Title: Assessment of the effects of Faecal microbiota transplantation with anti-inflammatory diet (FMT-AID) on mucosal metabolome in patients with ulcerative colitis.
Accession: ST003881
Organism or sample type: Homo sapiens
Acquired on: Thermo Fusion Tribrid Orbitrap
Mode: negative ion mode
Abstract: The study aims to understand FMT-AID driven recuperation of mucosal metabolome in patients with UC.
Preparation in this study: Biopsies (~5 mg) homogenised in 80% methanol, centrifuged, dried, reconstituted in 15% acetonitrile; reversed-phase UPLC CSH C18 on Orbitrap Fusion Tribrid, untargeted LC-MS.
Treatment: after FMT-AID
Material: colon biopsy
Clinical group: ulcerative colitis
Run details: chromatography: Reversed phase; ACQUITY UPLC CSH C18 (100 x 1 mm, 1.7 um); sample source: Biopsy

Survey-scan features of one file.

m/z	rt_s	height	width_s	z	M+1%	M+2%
247.065	486	8.0e3	46	-	-	-
568.773	486	7.6e3	34	-	-	-
520.910	486	6.1e3	11	-	-	-
154.996	486	6.0e3	20	-	-	-
254.054	488	1.2e4	107	-	-	-
251.031	488	9.5e3	85	-	-	-
200.986	488	8.0e3	62	-	-	-
360.130	489	7.0e4	12	-	-	-
387.166	489	4.4e4	11	-	-	-
244.972	489	2.4e4	112	-	-	-
487.241	489	2.4e4	7	-	-	-
200.129	489	2.3e4	9	-	-	-
373.151	489	1.2e4	9	-	-	-
291.145	489	1.0e4	11	-	-	-
417.177	489	8.1e3	12	-	-	-
211.055	491	6.8e4	18	-	-	-
173.539	491	4.5e4	7	-	-	-
300.999	491	2.4e4	11	-	-	-
213.056	491	9.6e3	9	-	-	-
198.041	491	8.4e3	32	-	-	-
156.103	491	7.9e3	11	-	-	-
279.042	491	7.7e3	12	-	-	-
205.035	491	6.7e3	30	-	-	-
184.044	491	6.1e3	7	-	-	-
266.036	493	3.6e4	114	-	-	-
200.093	493	3.0e4	21	-	-	-
258.021	493	1.3e4	107	-	-	-
463.219	493	8.0e3	18	-	-	-
234.912	493	7.2e3	9	-	-	-
385.151	493	6.9e3	9	-	-	-
317.114	495	1.3e4	16	-	-	-
745.309	495	1.2e4	9	-	-	-
163.061	495	6.9e3	20	-	-	-
361.151	495	6.5e3	7	-	-	-
178.957	495	6.0e3	28	-	-	-
248.900	495	5.6e3	9	-	-	-
234.077	496	2.6e4	18	-	-	-
350.136	496	2.2e4	14	-	-	-
204.957	496	2.0e4	101	-	-	-
453.234	496	1.9e4	7	-	-	-
319.130	496	1.4e4	9	-	-	-
183.005	496	1.1e4	16	-	-	-
229.012	496	1.1e4	18	-	-	-
193.992	496	7.1e3	11	-	-	-
91.013	498	3.5e4	18	-	-	-
189.113	498	2.7e4	16	-	-	-
323.009	498	2.1e4	7	-	-	-
149.061	498	1.6e4	12	-	-	-
278.028	498	1.6e4	9	-	-	-
223.036	498	6.9e3	23	-	-	-
207.015	498	6.6e3	20	-	-	-
359.135	500	3.3e4	7	-	-	-
313.129	500	1.9e4	7	-	-	-
150.002	500	1.9e4	12	-	-	-
153.003	500	9.2e3	105	-	-	-
174.960	500	8.2e3	34	-	-	-
116.943	500	6.7e3	16	-	-	-
166.994	500	6.5e3	34	-	-	-
197.082	502	3.1e4	12	-	-	-
231.124	502	2.1e4	14	-	-	-
93.034	502	1.4e4	34	-	-	-
222.002	502	1.3e4	23	-	-	-
130.929	502	1.2e4	18	-	-	-
432.181	502	1.2e4	9	-	-	-
337.123	502	1.2e4	7	-	-	-
167.108	502	1.1e4	9	-	-	-
236.026	502	1.0e4	68	-	-	-
153.092	502	8.9e3	11	-	-	-
215.129	502	7.3e3	12	-	-	-
240.075	502	7.0e3	21	-	-	-
262.070	502	6.8e3	16	-	-	-
285.135	502	6.7e3	11	-	-	-
159.030	502	6.5e3	16	-	-	-
277.067	504	4.7e4	9	-	-	-
271.050	504	3.9e4	7	-	-	-
125.097	504	2.4e4	9	-	-	-
207.030	504	2.1e4	21	-	-	-
339.038	504	1.9e4	7	-	-	-
203.499	504	1.4e4	84	-	-	-
153.019	504	1.3e4	332	-	-	-
191.035	504	1.2e4	7	-	-	-
355.104	504	1.1e4	12	-	-	-
385.169	504	1.0e4	62	-	-	-
179.071	504	1.0e4	55	-	-	-
222.077	504	8.5e3	28	-	-	-
259.010	504	8.2e3	50	-	-	-
156.996	504	6.3e3	14	-	-	-
139.004	504	6.0e3	23	-	-	-
237.113	505	2.5e4	9	-	-	-
431.229	505	1.8e4	12	-	-	-
130.929	505	1.2e4	25	-	-	-
255.124	505	1.1e4	36	-	-	-
365.182	505	9.6e3	9	-	-	-
259.119	505	7.6e3	12	-	-	-
89.034	505	6.7e3	30	-	-	-
171.103	507	9.5e4	9	-	-	-
243.124	507	2.9e4	12	-	-	-
213.074	507	2.2e4	11	-	-	-
381.107	507	1.6e4	5	-	-	-
205.012	507	1.3e4	27	-	-	-
199.007	507	1.2e4	160	-	-	-
295.119	507	1.1e4	11	-	-	-
253.108	507	1.1e4	25	-	-	-
313.047	507	7.4e3	48	-	-	-
255.087	507	7.4e3	9	-	-	-
814.385	509	3.0e4	7	-	-	-
211.098	509	2.6e4	14	-	-	-
245.140	509	2.3e4	12	-	-	-
289.130	509	1.8e4	7	-	-	-
267.546	509	1.2e4	105	-	-	-
318.154	509	1.1e4	9	-	-	-
452.150	509	8.6e3	11	-	-	-
375.166	511	2.9e4	9	-	-	-
89.026	511	1.3e4	23	-	-	-
254.917	511	7.4e3	9	-	-	-
299.259	511	6.8e3	12	-	-	-
202.997	512	6.3e4	110	-	-	-
289.166	512	6.1e4	9	-	-	-
772.338	512	4.6e4	18	1	39	-
154.974	512	3.1e4	119	-	-	-
361.187	512	3.1e4	9	-	-	-
267.124	512	2.3e4	9	-	-	-
165.979	512	1.9e4	7	-	-	-
576.864	512	1.2e4	78	-	-	-
506.243	512	1.2e4	9	-	-	-
484.159	512	1.0e4	7	-	-	-
218.972	512	9.5e3	94	-	-	-
297.036	512	7.7e3	53	-	-	-
317.151	514	5.9e4	12	-	-	-
467.169	514	4.7e4	11	1	25	-
360.239	514	3.4e4	12	-	-	-
383.148	514	2.3e4	7	-	-	-
286.095	514	2.1e4	7	-	-	-
215.922	514	1.7e4	206	-	-	-
254.939	514	1.4e4	85	-	-	-
275.150	514	1.4e4	12	-	-	-
180.016	514	1.4e4	107	-	-	-
231.160	514	7.3e3	11	-	-	-
231.553	514	6.6e3	28	-	-	-
185.082	516	3.4e4	94	-	-	-
243.033	516	2.6e4	101	-	-	-
294.954	516	2.0e4	116	-	-	-
112.988	516	1.3e4	41	-	-	-
196.922	516	8.8e3	57	-	-	-
172.991	518	8.8e4	110	1	8	-
199.098	518	4.9e4	12	-	-	-
173.118	518	3.4e4	9	-	-	-
185.038	518	2.2e4	105	-	-	-
385.223	518	1.6e4	25	-	-	-
180.900	518	1.3e4	59	-	-	-
229.145	518	1.1e4	43	-	-	-
248.073	518	1.1e4	82	-	-	-
246.577	518	9.7e3	48	-	-	-
202.072	518	9.5e3	151	-	-	-
254.073	518	8.9e3	16	-	-	-
171.947	518	8.7e3	30	-	-	-
319.167	520	3.5e4	7	-	-	-
171.012	520	2.4e4	96	-	-	-
155.071	520	1.9e4	34	-	-	-
205.087	520	9.0e3	62	-	-	-
134.922	520	7.4e3	20	-	-	-
456.862	520	7.4e3	25	-	-	-
221.987	520	6.8e3	16	-	-	-
378.919	521	9.1e4	222	-	-	-
152.035	521	6.0e4	16	-	-	-
232.561	521	4.0e4	108	-	-	-
372.902	521	3.6e4	229	-	-	-
91.013	521	3.5e4	18	-	-	-
440.889	521	3.0e4	229	-	-	-
300.902	521	1.5e4	114	-	-	-
189.113	521	1.3e4	18	-	-	-
253.919	521	1.1e4	204	-	-	-
223.028	521	1.1e4	16	-	-	-
240.075	521	1.1e4	25	-	-	-
251.129	521	9.9e3	11	-	-	-
239.093	521	9.8e3	34	-	-	-
167.071	521	9.5e3	57	-	-	-
311.935	521	8.9e3	128	-	-	-
241.039	521	7.7e3	7	-	-	-
252.039	521	7.3e3	20	-	-	-
317.951	521	6.1e3	11	-	-	-
258.171	523	9.3e4	7	-	-	-
267.044	523	4.9e4	117	-	-	-
362.219	523	4.5e4	7	-	-	-
90.994	523	3.5e4	55	-	-	-
444.193	523	2.6e4	7	-	-	-
182.075	523	2.5e4	311	-	-	-
178.051	523	2.1e4	16	-	-	-
306.919	523	1.8e4	68	-	-	-
471.212	523	1.8e4	7	-	-	-
187.040	523	1.4e4	9	-	-	-
520.910	523	1.2e4	59	-	-	-
130.947	523	8.9e3	50	-	-	-
271.929	523	8.7e3	50	-	-	-
266.538	523	7.9e3	43	-	-	-
414.890	523	6.9e3	27	-	-	-
160.977	525	1.4e4	199	-	-	-
207.066	525	1.2e4	18	-	-	-
299.924	525	1.1e4	155	-	-	-
200.986	525	8.9e3	12	-	-	-
